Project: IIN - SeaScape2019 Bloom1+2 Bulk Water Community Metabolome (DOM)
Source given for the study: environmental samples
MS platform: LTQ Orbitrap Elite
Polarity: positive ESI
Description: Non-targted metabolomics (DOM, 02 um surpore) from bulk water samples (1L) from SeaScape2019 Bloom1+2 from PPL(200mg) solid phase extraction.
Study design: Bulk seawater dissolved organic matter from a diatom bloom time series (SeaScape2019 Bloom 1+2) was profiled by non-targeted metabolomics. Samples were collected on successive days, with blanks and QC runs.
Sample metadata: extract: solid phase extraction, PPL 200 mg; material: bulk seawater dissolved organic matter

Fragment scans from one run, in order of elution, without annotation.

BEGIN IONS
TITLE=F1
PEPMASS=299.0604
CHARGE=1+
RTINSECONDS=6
56.8992 25
57.0697 68
60.0569 26
71.0852 47
81.0689 33
83.0847 54
97.0002 29
103.0747 100
107.9705 28
109.0629 29
111.1160 46
117.0903 35
122.0708 50
129.0536 50
152.9437 33
189.0907 31
253.1546 36
253.1934 57
274.8633 29
281.1528 46
END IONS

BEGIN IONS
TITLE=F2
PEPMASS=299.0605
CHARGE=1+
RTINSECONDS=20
57.0698 27
71.0858 49
83.0853 34
83.9917 28
84.1058 30
85.1013 71
90.0904 36
95.0851 38
97.1014 59
103.0757 100
116.8940 28
117.0913 82
121.1015 49
125.0966 32
135.1169 50
139.1118 34
162.2034 30
166.9836 31
181.0861 29
197.1344 35
198.1309 30
209.2354 35
211.1127 33
225.9052 49
229.1237 42
239.0695 47
239.1426 33
253.0882 35
253.1245 36
253.1958 61
259.0208 52
271.1732 59
277.7803 34
281.1568 34
END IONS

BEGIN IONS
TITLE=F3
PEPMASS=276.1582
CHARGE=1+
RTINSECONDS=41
258.1486 1
276.1587 100
END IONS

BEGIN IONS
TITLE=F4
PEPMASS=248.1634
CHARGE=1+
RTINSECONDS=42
230.1163 1
230.1528 1
248.1639 100
END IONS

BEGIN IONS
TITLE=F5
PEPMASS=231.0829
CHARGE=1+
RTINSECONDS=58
86.0960 1
99.0438 1
111.0431 1
143.0335 1
157.1008 1
171.0781 1
171.1172 1
175.0746 1
175.0962 1
185.0582 1
185.0948 2
185.1319 1
186.1021 1
187.1112 1
189.0546 1
189.0893 2
189.1259 1
199.0566 2
199.1071 1
203.0685 1
203.1040 2
203.1285 1
213.0687 1
213.0910 1
213.1263 2
231.0834 100
END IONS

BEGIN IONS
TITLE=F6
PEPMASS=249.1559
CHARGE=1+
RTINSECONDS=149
231.1122 13
249.1564 100
END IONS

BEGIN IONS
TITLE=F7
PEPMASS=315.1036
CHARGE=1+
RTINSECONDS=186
70.0646 1
187.1110 1
227.0521 3
241.1212 1
247.1642 1
269.1156 1
287.1344 1
297.0860 2
297.1150 1
297.1466 1
315.1041 100
END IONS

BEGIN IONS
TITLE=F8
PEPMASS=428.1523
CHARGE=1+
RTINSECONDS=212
231.1010 25
259.0976 22
285.1130 22
291.0983 22
296.1613 23
301.1079 42
305.1045 22
315.1912 55
319.1183 37
329.1029 29
329.1406 29
331.1211 27
333.0993 15
346.1284 23
347.0755 20
347.1136 100
347.1499 25
349.1283 14
351.1078 29
357.1353 20
364.1043 19
364.1381 48
365.1212 95
368.1342 24
374.1604 22
375.1055 77
375.1454 27
382.1401 15
392.1336 38
393.0795 20
393.1187 95
393.1559 31
396.1754 20
410.1385 84
410.1812 37
411.1307 44
END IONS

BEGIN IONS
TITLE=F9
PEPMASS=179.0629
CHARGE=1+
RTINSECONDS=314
119.0852 1
133.0643 1
133.1007 2
137.0593 1
137.0957 1
151.0751 1
151.1113 1
161.0596 1
161.0961 1
164.0397 1
179.0631 100
END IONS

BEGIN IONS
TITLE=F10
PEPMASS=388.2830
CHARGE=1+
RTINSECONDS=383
119.0855 1
326.2836 1
370.2726 1
388.2858 100
END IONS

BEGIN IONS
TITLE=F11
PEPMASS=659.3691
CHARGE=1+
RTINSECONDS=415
181.8144 1
659.3705 100
END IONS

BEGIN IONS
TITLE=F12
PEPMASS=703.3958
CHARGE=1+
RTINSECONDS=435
320.6793 1
385.6985 1
566.2330 1
574.0756 1
703.3972 100
END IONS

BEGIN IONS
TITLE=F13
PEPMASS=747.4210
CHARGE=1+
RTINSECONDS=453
505.4777 1
747.4233 100
END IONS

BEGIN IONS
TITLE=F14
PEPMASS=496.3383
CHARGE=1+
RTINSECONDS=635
182.1534 100
496.3314 18
END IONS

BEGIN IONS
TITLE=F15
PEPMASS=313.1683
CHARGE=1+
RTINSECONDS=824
312.1606 11
313.1694 100
END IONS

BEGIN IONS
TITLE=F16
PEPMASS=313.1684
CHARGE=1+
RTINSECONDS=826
312.1602 10
313.1692 100
END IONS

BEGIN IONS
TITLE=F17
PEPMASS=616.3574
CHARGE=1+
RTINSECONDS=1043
156.1014 5
220.1688 2
266.2105 4
281.2104 2
290.1508 2
294.2057 5
318.1454 8
408.3244 5
426.3359 4
482.3613 11
483.3650 2
500.3718 31
501.3750 6
506.3009 3
518.3821 100
519.3852 20
580.3378 7
598.3478 7
616.3588 18
END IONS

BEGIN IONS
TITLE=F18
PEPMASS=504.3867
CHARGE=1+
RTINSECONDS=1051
283.2628 1
313.2726 2
341.2678 1
413.2897 1
504.3871 100
END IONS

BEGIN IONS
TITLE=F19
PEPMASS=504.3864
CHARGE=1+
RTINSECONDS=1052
313.2726 1
341.2672 1
413.2868 1
504.3865 100
END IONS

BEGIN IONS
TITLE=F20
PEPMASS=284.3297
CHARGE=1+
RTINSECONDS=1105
284.0577 2
284.1716 2
284.2108 12
284.3007 3
284.3305 100
END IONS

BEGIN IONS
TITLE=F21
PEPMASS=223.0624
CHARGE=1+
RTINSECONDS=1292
91.0569 2
207.0298 8
214.9849 7
217.0638 3
223.0634 100
END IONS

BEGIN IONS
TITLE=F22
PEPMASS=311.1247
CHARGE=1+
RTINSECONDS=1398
142.9382 100
160.9488 8
183.9653 3
311.1255 57
END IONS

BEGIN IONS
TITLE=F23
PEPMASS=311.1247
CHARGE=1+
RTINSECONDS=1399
142.9382 100
160.9487 8
183.9651 4
311.1254 90
END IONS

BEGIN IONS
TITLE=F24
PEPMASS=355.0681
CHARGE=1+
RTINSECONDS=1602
53.9914 3
57.0687 3
60.9380 3
81.1131 4
85.8677 3
91.0569 100
93.0365 7
108.0414 3
109.0679 4
114.0732 9
181.8321 4
268.9772 36
272.9749 4
285.0088 78
286.9880 24
303.0196 50
304.9997 7
355.0681 61
END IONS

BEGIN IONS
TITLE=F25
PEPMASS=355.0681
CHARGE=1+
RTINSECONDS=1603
87.0052 4
91.0570 100
99.9313 4
107.9465 3
114.0730 13
226.2064 4
268.9774 33
285.0091 73
286.9885 31
302.0758 4
303.0197 46
304.9985 7
309.1826 6
355.0693 65
END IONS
